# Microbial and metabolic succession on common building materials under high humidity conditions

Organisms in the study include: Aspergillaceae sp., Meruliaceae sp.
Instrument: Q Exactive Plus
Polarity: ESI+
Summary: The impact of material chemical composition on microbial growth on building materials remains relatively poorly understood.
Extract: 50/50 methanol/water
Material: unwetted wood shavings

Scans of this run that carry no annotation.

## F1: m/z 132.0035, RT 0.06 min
72.937	100
73.065	4
75.026	7
78.999	6
88.004	8
89.002	5
90.948	8
105.070	16
113.964	73
115.964	16
117.960	9
127.980	3

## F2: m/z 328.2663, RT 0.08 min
75.026	47
98.984	100
117.073	4
172.862	4
190.873	29
208.883	18
218.867	31
236.878	18
246.862	74
246.886	5
253.232	3
264.872	25
286.218	5

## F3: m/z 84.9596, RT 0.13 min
56.965	100
57.034	23
67.017	30
67.054	32
84.960	55

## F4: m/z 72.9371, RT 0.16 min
53.002	17
55.054	45
66.537	22
67.914	21
70.849	22
72.937	100

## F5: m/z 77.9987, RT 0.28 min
56.010	3
56.965	27
61.011	39
62.018	5
62.990	3
63.998	100
66.563	3
68.307	3

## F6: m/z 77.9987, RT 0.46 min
56.965	29
61.011	27
62.018	4
62.990	3
63.998	100
66.735	3

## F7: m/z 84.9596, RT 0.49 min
56.965	100
57.034	10
67.017	22
67.054	51
84.959	56

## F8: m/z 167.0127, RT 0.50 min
59.049	4
73.065	11
84.960	100
85.945	5
105.963	11
108.961	6
111.020	5
124.956	4
125.964	4
125.986	4
126.972	8
131.930	4
137.060	5
142.966	3
149.023	4
149.045	4

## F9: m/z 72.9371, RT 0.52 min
55.054	12
63.605	12
66.798	11
69.852	10
72.937	100

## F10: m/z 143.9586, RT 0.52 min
62.929	7
83.085	4
84.960	100
85.945	5
97.101	5
103.955	38
104.008	11
108.961	5
121.966	16
122.019	7
126.972	6

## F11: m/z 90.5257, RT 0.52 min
56.965	57
61.007	6
65.039	8
70.012	5
70.980	3
72.081	5
72.937	100

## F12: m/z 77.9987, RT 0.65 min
56.965	44
58.505	7
61.011	43
62.019	4
63.998	100
69.414	4

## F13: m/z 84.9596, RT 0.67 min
56.965	94
57.034	18
67.016	30
67.054	39
84.959	100

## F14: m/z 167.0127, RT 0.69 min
59.049	4
73.065	12
84.960	100
85.945	5
105.963	10
108.961	7
111.020	5
124.956	4
125.964	6
125.986	5
126.972	10
131.930	3
137.060	8
142.967	4
149.023	5
149.045	4

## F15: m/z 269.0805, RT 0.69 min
77.057	7
98.984	7
113.963	16
115.959	7
131.845	6
156.912	8
163.075	10
172.003	7
177.091	59
178.094	9
195.101	100
196.105	30
223.042	6
227.072	36
241.086	8
269.080	43

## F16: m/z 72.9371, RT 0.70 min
54.376	10
55.054	21
59.768	10
69.906	10
72.937	100
72.940	15

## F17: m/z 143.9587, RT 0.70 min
79.877	3
81.998	10
84.960	100
85.945	7
88.086	4
103.956	22
104.009	3
108.961	3
121.967	8
126.972	4

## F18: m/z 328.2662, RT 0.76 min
75.026	28
98.984	32
117.073	4
172.862	11
190.872	34
208.883	35
218.867	52
226.892	3
236.878	35
245.866	4
246.862	100
264.872	42

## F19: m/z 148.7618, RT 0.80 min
59.049	52
71.929	8
72.937	29
73.065	100
84.960	17
88.932	9
89.940	31
93.033	3
93.070	4
103.054	4
104.009	3
105.033	9
107.951	6
112.956	14
113.964	10
121.028	36
121.065	11
130.966	53
131.049	9
131.930	7
132.003	10

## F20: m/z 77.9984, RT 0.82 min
56.965	52
61.011	41
63.998	100

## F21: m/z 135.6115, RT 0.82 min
56.942	4
59.049	4
72.937	8
73.065	100
74.068	6
74.953	5
89.060	22
90.948	4
99.935	4
117.091	3
118.943	3

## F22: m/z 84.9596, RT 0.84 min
56.965	100
57.034	10
67.016	16
67.054	17
84.959	82

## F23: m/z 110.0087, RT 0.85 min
56.965	75
61.007	85
68.888	10
68.993	17
70.013	100
72.937	85
77.999	70
78.999	29
79.018	33
82.996	14
87.004	44
88.004	37
90.948	18
103.018	9
104.041	9
105.075	10
106.130	13

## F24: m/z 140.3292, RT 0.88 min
56.965	7
67.935	3
82.014	100
95.085	6
98.961	13
100.024	20
108.961	8
111.968	4
116.972	5
126.973	7

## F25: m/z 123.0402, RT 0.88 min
56.965	43
60.091	9
61.007	81
61.944	9
67.882	3
68.887	11
68.892	4
68.982	37
69.983	5
70.013	100
77.020	5
79.018	38
82.014	20
86.025	3
86.993	28
87.993	3
100.024	4

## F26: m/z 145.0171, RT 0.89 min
56.965	4
68.982	15
69.983	4
72.937	8
82.014	31
83.014	8
84.011	8
84.960	26
86.956	7
86.993	12
88.952	57
96.961	6
100.024	5
100.076	5
110.009	100
111.009	31
112.006	31
128.019	24
128.951	7
129.020	8
130.008	6
130.017	7

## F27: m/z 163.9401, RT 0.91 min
56.942	5
56.965	10
72.937	8
74.953	9
82.014	60
84.960	100
85.963	19
86.956	18
86.964	12
90.948	7
98.975	6
100.024	13
100.932	4
100.957	5
100.991	15
101.965	6
105.033	6
118.942	12
126.990	5
145.017	6
145.034	11
146.996	17

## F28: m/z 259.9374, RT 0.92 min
84.960	53
129.022	20
147.033	17
170.859	4
171.946	8
172.942	4
173.049	100
190.916	3
191.059	58
198.940	8
199.941	55
200.937	88
212.800	3
215.940	3
216.951	5
217.952	40
218.910	5
218.948	78
219.054	85
219.898	4
222.234	3
236.960	5

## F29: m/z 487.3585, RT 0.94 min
84.960	7
158.928	4
186.923	16
198.940	8
214.917	100
215.921	3
216.951	4
230.889	7
232.928	18
344.874	9

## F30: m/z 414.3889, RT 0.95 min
84.959	8
158.927	7
174.900	4
186.923	13
198.940	10
202.895	4
214.917	100
215.921	4
216.951	5
218.910	7
230.890	11
232.928	19
248.900	4
344.874	5

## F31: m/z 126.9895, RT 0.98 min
56.965	6
68.982	31
82.014	38
84.960	100
86.993	7
100.024	4
110.009	31

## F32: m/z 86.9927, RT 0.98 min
56.965	100
61.007	13
70.013	14
70.980	4
79.018	5

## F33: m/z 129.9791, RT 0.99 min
56.965	11
69.983	15
70.980	38
71.952	24
82.014	5
83.014	16
84.011	39
84.960	100
88.953	37
88.990	8
102.022	4
111.009	11
112.006	31

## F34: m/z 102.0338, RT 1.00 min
56.965	100
60.958	7
61.007	32
70.013	38
70.980	4
79.018	13
84.960	91

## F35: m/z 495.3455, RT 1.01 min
84.960	4
158.928	4
186.923	7
198.940	7
214.917	100
215.922	3
216.950	4
232.928	15
344.875	14

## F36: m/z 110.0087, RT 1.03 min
54.933	3
56.965	100
60.091	7
61.007	87
61.942	6
61.945	10
68.886	9
68.891	11
70.013	97
72.946	3
79.018	37

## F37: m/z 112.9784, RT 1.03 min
56.965	100
58.961	10
60.958	62
61.007	46
62.005	4
63.004	52
70.013	61
70.980	3
71.011	7
71.940	16
71.952	45
72.009	67
72.937	33
73.012	13
79.018	21
81.010	4
81.014	27
82.018	23
84.960	77
91.023	10
96.033	3
100.991	6

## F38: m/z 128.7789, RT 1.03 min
56.965	7
66.019	4
68.982	86
69.983	17
82.014	100
83.014	20
84.011	3
86.956	4
86.993	18
88.952	5
96.033	4
100.024	10
100.991	4
105.039	4
110.009	75
111.009	16

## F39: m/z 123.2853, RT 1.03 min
56.965	46
61.007	92
68.982	38
69.983	5
70.013	100
77.020	4
79.018	35
82.014	25
83.014	3
86.993	24
87.993	3
100.024	3

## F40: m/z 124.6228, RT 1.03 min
56.965	34
60.958	16
61.007	22
63.004	20
69.983	39
70.013	25
70.980	63
72.009	26
73.012	8
79.018	11
81.014	11
82.017	16
83.014	19
84.011	34
84.960	80
87.028	8
87.993	25
88.952	100
88.990	38
91.023	9
96.033	17
105.038	12

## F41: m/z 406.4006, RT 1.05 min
84.960	5
158.928	7
186.923	12
198.940	4
214.917	100
215.921	3
216.914	3
232.928	19
344.875	6

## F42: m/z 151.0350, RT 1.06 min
66.019	5
68.982	31
69.983	4
82.014	52
83.014	6
86.993	12
100.024	6
110.009	100
111.009	11
114.988	17
128.019	19
132.998	5

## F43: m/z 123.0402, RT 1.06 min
56.965	46
61.007	86
68.982	66
69.983	8
70.013	100
77.020	5
79.018	33
82.014	29
83.014	3
84.960	3
86.956	4
86.993	42
87.993	5
100.024	4
101.008	4
105.003	4

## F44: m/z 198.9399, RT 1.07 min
55.054	5
56.965	5
69.070	15
74.096	4
84.960	100
86.901	5
88.953	4
98.975	47
109.855	4
111.010	8
112.006	29
112.991	17
125.986	6
140.047	5
140.985	5
157.083	8
158.013	7
158.928	7

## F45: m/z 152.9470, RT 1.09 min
69.983	11
70.980	29
71.952	23
78.997	5
82.014	7
83.014	22
84.011	49
84.960	8
87.993	6
88.952	12
88.990	14
92.950	5
102.022	7
110.009	8
111.009	44
112.006	100
112.966	4
115.988	7
116.985	15
129.020	12
130.017	22
134.996	5

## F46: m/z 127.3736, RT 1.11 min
56.965	3
66.019	5
68.982	78
82.014	100
84.960	9
85.963	3
86.993	20
100.024	11
110.009	81

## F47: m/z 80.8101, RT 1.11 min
56.965	100
58.961	7
58.998	6
60.958	35
62.024	19
71.029	31

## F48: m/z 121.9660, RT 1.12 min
56.965	25
61.007	52
68.982	19
70.013	56
77.020	3
79.018	18
82.014	7
84.960	100
86.993	18

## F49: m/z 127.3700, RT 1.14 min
56.965	4
66.019	4
68.982	76
82.014	100
84.960	11
85.963	4
86.993	22
91.022	3
96.033	4
100.024	12
100.991	3
105.038	4
110.009	74

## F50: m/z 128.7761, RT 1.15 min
56.965	8
68.982	81
69.983	15
70.980	3
73.012	3
82.014	100
83.014	22
84.011	4
86.993	28
87.993	5
88.952	4
91.023	4
92.950	3
96.033	4
100.024	15
100.991	3
105.039	3
110.009	78
111.009	16
112.006	3

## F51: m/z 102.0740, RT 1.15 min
56.965	100
60.958	8
61.007	30
70.013	34
70.980	3
79.018	15
84.960	99

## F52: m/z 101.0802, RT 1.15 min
56.965	100
60.958	12
61.007	39
70.013	47
70.980	7
72.009	4
79.018	19
84.960	13

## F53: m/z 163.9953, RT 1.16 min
56.942	4
56.965	10
72.937	5
74.953	12
82.014	98
83.014	3
84.960	100
85.963	25
86.956	29
86.964	18
87.956	3
90.948	4
98.975	4
100.024	21
100.991	5
105.034	3
118.943	20
126.990	5
127.983	3
145.018	4
145.034	5
146.996	6

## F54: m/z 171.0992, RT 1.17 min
84.011	3
84.960	100
88.952	32
111.009	7
112.006	19
112.076	22
125.986	6
130.017	4
171.099	37

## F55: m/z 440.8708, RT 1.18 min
57.087	4
79.874	4
90.977	100
106.950	6
136.993	4
158.964	18
196.139	4
214.917	7
220.935	10
358.041	5

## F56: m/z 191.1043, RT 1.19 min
59.049	5
84.960	100
85.963	5
102.013	4
105.963	9
110.009	23
125.986	15
126.990	3
128.019	6
149.953	4
191.104	5

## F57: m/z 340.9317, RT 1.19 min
90.977	100
204.957	27
214.918	10
301.140	3

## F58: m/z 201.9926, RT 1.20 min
60.987	3
78.997	31
84.960	19
97.007	7
102.013	11
113.964	7
115.007	3
130.008	100
137.964	4
141.959	3
161.012	14
175.081	3

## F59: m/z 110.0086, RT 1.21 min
56.965	89
61.007	78
70.013	100
70.980	4
72.937	5
77.020	4
79.018	48
86.026	3

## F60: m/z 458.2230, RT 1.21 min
86.963	2
90.977	20
98.915	2
153.054	3
158.963	2
190.770	2
214.918	4
220.934	13
246.061	3
288.922	3
326.194	2
458.223	100

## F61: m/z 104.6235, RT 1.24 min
60.081	66
60.995	11
86.969	4
91.042	5
91.048	5
91.894	8
95.865	4
99.134	12
100.101	14
101.077	20
101.085	20
102.076	78
103.082	100

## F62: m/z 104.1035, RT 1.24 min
60.081	15
60.995	3
99.131	3
100.098	4
100.104	3
101.079	10
101.085	3
102.074	19
104.107	100

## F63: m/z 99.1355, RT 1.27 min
54.933	6
54.935	4
56.965	100
60.003	4
61.007	36
70.013	42
79.018	18
